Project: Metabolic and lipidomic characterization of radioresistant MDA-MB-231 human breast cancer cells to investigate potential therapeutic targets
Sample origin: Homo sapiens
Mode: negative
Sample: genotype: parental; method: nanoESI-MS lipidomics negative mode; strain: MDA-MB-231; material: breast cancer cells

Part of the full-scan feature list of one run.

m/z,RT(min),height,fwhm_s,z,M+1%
556.7,1.73,4.5e3,8,-,-
612.2,1.73,4.4e3,8,-,-
762.6,1.73,3.1e3,4,-,-
577.3,1.73,2.8e3,6,-,-
748.8,1.73,4.2e3,2,-,-
598.2,1.73,3.0e3,8,-,-
594.9,1.73,5.8e3,4,-,-
789.9,1.73,3.9e3,1,-,-
576.1,1.73,3.6e3,7,-,-
615.0,1.73,3.0e3,14,-,-
635.1,1.73,2.4e3,5,-,-
1012.5,1.73,2.4e3,8,-,-
1065.6,1.73,2.3e3,3,-,-
557.1,1.73,4.7e3,12,-,-
818.6,1.73,3.8e3,3,-,-
804.4,1.73,3.0e3,8,-,-
837.5,1.73,2.9e3,5,-,-
618.3,1.73,2.8e3,6,-,-
583.6,1.74,5.2e3,9,-,-
863.8,1.74,5.1e3,2,-,-
761.6,1.74,4.9e3,3,-,-
784.9,1.74,3.6e3,7,-,-
774.8,1.74,2.7e3,2,-,-
539.0,1.74,6.4e3,8,-,-
718.4,1.74,3.3e3,2,-,-
749.6,1.74,3.0e3,2,-,-
507.3,1.74,3.0e3,3,-,-
640.2,1.74,2.9e3,9,-,-
626.3,1.74,2.6e3,5,-,-
773.6,1.74,2.6e3,4,-,-
560.1,1.74,5.4e3,16,-,-
789.5,1.74,5.1e3,7,-,-
790.8,1.74,2.8e3,1,-,-
508.5,1.74,2.8e3,1,-,-
1066.9,1.74,2.7e3,5,-,-
1066.2,1.74,2.4e3,9,-,-
596.3,1.74,5.4e3,5,-,-
578.1,1.74,4.9e3,6,1,56
534.4,1.74,4.5e3,3,-,-
510.8,1.74,4.2e3,1,-,-
758.1,1.74,3.8e3,3,-,-
810.5,1.74,3.5e3,4,1,60
783.8,1.74,3.0e3,6,-,-
721.5,1.74,2.7e3,2,-,-
626.1,1.74,2.6e3,4,-,-
814.5,1.74,2.5e3,2,-,-
1042.2,1.74,2.3e3,17,1,63
569.5,1.74,2.3e3,2,-,-
624.3,1.74,2.3e3,3,-,-
568.2,1.74,5.4e3,7,-,-
718.6,1.75,5.1e3,5,-,-
614.2,1.75,3.3e3,8,-,-
812.7,1.75,2.7e3,3,-,-
1038.8,1.75,2.7e3,12,-,-
553.1,1.75,2.5e3,5,-,-
807.6,1.75,4.8e3,6,1,83
607.9,1.75,4.8e3,1,-,-
864.7,1.75,3.9e3,4,-,-
632.9,1.75,3.8e3,9,-,-
632.1,1.75,2.6e3,7,-,-
1013.9,1.75,2.3e3,2,-,-
610.9,1.75,6.0e3,11,-,-
819.5,1.75,3.0e3,3,-,-
622.2,1.75,2.6e3,8,-,-
832.5,1.75,2.3e3,5,-,-
593.4,1.75,3.6e3,6,-,-
579.3,1.75,3.2e3,6,-,-
548.1,1.75,2.4e3,2,-,-
862.8,1.75,2.3e3,2,-,-
551.0,1.76,3.6e3,3,-,-
775.6,1.76,3.5e3,6,-,-
746.6,1.76,3.2e3,4,-,-
632.5,1.76,3.0e3,1,-,-
580.7,1.76,2.9e3,1,-,-
883.6,1.76,2.9e3,5,-,-
533.1,1.76,2.8e3,5,-,-
591.6,1.76,2.5e3,1,-,-
601.2,1.76,2.3e3,3,-,-
759.7,1.76,5.6e3,4,-,-
588.1,1.76,4.3e3,1,-,-
600.2,1.76,3.3e3,5,-,-
631.0,1.76,2.8e3,6,-,-
577.0,1.76,2.5e3,2,-,-
804.6,1.76,2.5e3,6,-,-
539.1,1.76,5.6e3,5,1,41
567.2,1.76,4.7e3,5,-,-
748.5,1.76,4.5e3,3,1,58
889.7,1.76,3.8e3,4,-,-
533.9,1.76,3.0e3,9,-,-
634.4,1.76,2.6e3,4,-,-
886.8,1.76,5.0e3,1,-,-
808.3,1.76,4.7e3,7,-,-
550.2,1.76,3.4e3,7,-,-
889.6,1.76,3.3e3,5,-,-
1066.6,1.76,2.8e3,4,-,-
617.5,1.76,2.8e3,3,-,-
750.6,1.76,2.5e3,3,1,71
746.6,1.76,2.3e3,3,-,-
787.9,1.77,4.7e3,1,-,-
588.4,1.77,3.5e3,2,-,-
612.4,1.77,5.8e3,9,-,-
589.0,1.77,4.2e3,6,-,-
631.3,1.77,2.5e3,4,-,-
509.2,1.77,6.4e3,4,-,-
511.1,1.77,6.0e3,7,1,52
613.0,1.77,4.7e3,8,-,-
790.5,1.77,4.6e3,9,-,-
591.5,1.77,2.8e3,3,-,-
623.1,1.77,2.4e3,9,-,-
722.7,1.77,2.3e3,4,-,-
595.1,1.77,5.7e3,4,-,-
511.3,1.77,4.8e3,2,-,-
578.2,1.77,4.6e3,9,-,-
612.5,1.77,4.3e3,2,-,-
805.6,1.77,3.3e3,4,-,-
569.2,1.77,3.0e3,11,-,-
630.5,1.77,2.8e3,1,-,-
745.6,1.77,2.5e3,5,-,-
632.2,1.77,3.4e3,3,-,-
552.2,1.78,3.2e3,8,-,-
581.1,1.78,3.1e3,5,-,-
837.5,1.78,2.6e3,4,1,81
835.6,1.78,5.7e3,5,-,-
539.3,1.78,5.4e3,2,-,-
785.3,1.78,5.0e3,2,-,-
609.8,1.78,4.0e3,3,-,-
597.9,1.78,2.9e3,4,-,-
775.7,1.78,2.9e3,3,-,-
844.5,1.78,2.7e3,8,-,-
834.8,1.78,2.6e3,1,-,-
762.7,1.78,2.5e3,4,-,-
611.0,1.78,6.3e3,9,-,-
886.6,1.78,4.9e3,7,-,-
589.0,1.78,3.8e3,7,-,-
816.4,1.78,2.9e3,2,-,-
845.4,1.78,2.8e3,2,-,-
773.6,1.78,2.7e3,4,-,-
792.5,1.78,2.6e3,4,-,-
575.7,1.78,2.5e3,4,-,-
1059.2,1.78,2.4e3,3,-,-
607.4,1.78,3.9e3,3,-,-
1040.7,1.78,3.1e3,5,1,84
722.6,1.78,2.7e3,9,-,-
806.5,1.78,2.6e3,3,-,-
540.2,1.79,3.9e3,7,-,-
819.5,1.79,3.3e3,2,-,-
615.3,1.79,2.9e3,1,-,-
508.2,1.79,2.9e3,2,-,-
1036.4,1.79,2.5e3,14,-,-
774.7,1.79,2.4e3,1,-,-
568.4,1.79,5.5e3,3,-,-
807.2,1.79,4.0e3,2,-,-
862.6,1.79,3.7e3,4,-,-
552.3,1.79,3.3e3,8,-,-
809.7,1.79,3.0e3,3,-,-
833.6,1.79,2.9e3,2,-,-
579.0,1.79,2.5e3,1,-,-
791.6,1.79,2.4e3,2,-,-
888.6,1.79,4.3e3,4,-,-
614.3,1.79,3.5e3,3,-,-
633.1,1.79,3.1e3,4,-,-
790.0,1.79,3.0e3,3,-,-
776.6,1.79,2.7e3,5,-,-
600.4,1.79,2.5e3,3,-,-
861.6,1.79,4.1e3,7,-,-
592.0,1.79,3.7e3,1,-,-
581.2,1.79,2.9e3,2,-,-
640.0,1.79,2.5e3,5,-,-
1014.7,1.79,2.3e3,2,1,84
863.7,1.79,6.4e3,2,1,53
787.8,1.79,5.1e3,2,-,-
861.7,1.79,4.2e3,4,-,-
1014.6,1.79,2.5e3,6,1,78
716.6,1.79,2.5e3,5,-,-
888.7,1.80,3.9e3,1,-,-
774.5,1.80,3.1e3,8,-,-
719.7,1.80,2.9e3,5,-,-
837.5,1.80,2.6e3,4,-,-
549.1,1.80,2.4e3,2,-,-
567.8,1.80,4.0e3,5,-,-
566.8,1.80,3.4e3,1,-,-
762.5,1.80,3.0e3,11,1,51
607.7,1.80,3.7e3,6,-,-
834.7,1.80,3.6e3,1,-,-
1068.5,1.80,2.4e3,10,-,-
732.4,1.80,2.3e3,4,-,-
511.1,1.80,5.9e3,2,-,-
835.7,1.80,5.0e3,2,-,-
808.4,1.80,4.1e3,5,-,-
589.5,1.80,2.9e3,3,-,-
533.7,1.80,2.5e3,2,-,-
750.5,1.80,2.4e3,7,-,-
749.5,1.80,2.4e3,7,-,-
787.9,1.80,6.2e3,1,-,-
809.0,1.80,4.4e3,12,-,-
580.4,1.80,3.9e3,7,-,-
775.8,1.80,3.7e3,1,-,-
718.6,1.80,3.5e3,3,-,-
834.5,1.80,3.5e3,7,-,-
784.4,1.80,2.7e3,1,-,-
